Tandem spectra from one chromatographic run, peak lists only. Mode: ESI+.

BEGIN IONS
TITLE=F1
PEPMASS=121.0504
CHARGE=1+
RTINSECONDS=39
121.0497 999
94.0380 86
110.0827 53
77.0348 46
79.0575 39
81.0735 29
END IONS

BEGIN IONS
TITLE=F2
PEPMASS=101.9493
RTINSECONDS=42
101.9500 999
75.9742 112
64.0158 87
60.9873 45
74.9991 21
72.9361 16
74.0952 14
55.9582 11
77.0379 9
82.0215 8
84.9619 7
62.9803 7
61.0100 6
END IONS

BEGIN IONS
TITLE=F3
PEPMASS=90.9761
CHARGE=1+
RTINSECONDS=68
52.0174 999
67.0297 269
56.0024 119
END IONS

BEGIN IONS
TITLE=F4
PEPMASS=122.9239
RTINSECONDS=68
122.9236 999
84.9588 86
85.1223 8
END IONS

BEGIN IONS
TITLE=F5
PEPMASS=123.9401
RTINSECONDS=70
123.9400 999
84.9595 382
109.9418 67
93.0575 54
94.9637 45
85.9731 44
107.9703 27
98.9607 16
END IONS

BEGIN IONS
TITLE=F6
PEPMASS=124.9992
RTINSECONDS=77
124.9993 999
69.0303 51
97.0299 32
98.9829 22
99.0058 15
53.0369 14
108.0101 12
84.9589 11
END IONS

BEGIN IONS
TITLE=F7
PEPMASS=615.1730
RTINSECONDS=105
308.0874 999
309.0979 367
366.3538 218
310.0868 156
112.0491 82
END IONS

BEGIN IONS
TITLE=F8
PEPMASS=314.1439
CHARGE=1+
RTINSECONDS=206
137.0445 999
84.9557 130
231.9064 125
233.9178 121
138.0405 103
102.1266 100
164.9820 75
192.9366 62
196.0735 62
212.8934 56
124.9930 53
268.0305 50
161.9159 49
121.1029 49
123.0770 49
136.0592 42
139.1125 42
115.0903 42
END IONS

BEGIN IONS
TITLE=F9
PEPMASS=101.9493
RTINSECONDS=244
101.9497 999
75.9731 80
64.0161 68
61.0073 47
77.0397 38
71.9518 37
60.9882 25
58.0637 24
62.0029 19
85.0647 18
72.9389 18
74.9284 16
82.0214 15
55.9554 8
END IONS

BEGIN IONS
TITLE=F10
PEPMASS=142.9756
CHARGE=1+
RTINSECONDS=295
101.9493 999
72.0808 115
102.0133 112
68.0545 103
104.0066 101
102.9975 97
100.9557 96
60.9858 82
105.9413 80
86.0938 65
89.9376 64
101.0568 63
104.9900 60
103.9571 56
98.9574 47
74.0592 47
100.1120 47
71.9533 46
END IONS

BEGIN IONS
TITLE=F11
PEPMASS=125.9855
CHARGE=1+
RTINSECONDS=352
84.9591 999
55.9325 177
85.9716 139
96.9614 128
81.0675 112
55.0541 110
97.0021 64
71.0464 48
55.9558 47
98.9606 45
77.0006 44
82.0655 44
67.0529 44
71.9500 42
END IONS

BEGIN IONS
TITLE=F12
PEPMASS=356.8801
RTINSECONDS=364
356.8795 999
107.9671 259
315.9633 93
326.0934 51
265.1085 48
274.9557 46
317.8712 38
316.0604 36
317.9229 35
290.8837 35
128.1056 35
189.0836 34
273.0168 32
317.8923 30
318.9803 28
108.9624 27
306.9021 26
225.1155 25
END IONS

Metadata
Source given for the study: Homo sapiens
Instrument: 6545 Q-TOF LC/MS
Project: Metabolomics Workbench ST001610 - GNPS Control (DMSO 0.1%; v/v) and 10 uM DRB18 treated A549 lung cancer cells in vitro for 48 hours
Keywords: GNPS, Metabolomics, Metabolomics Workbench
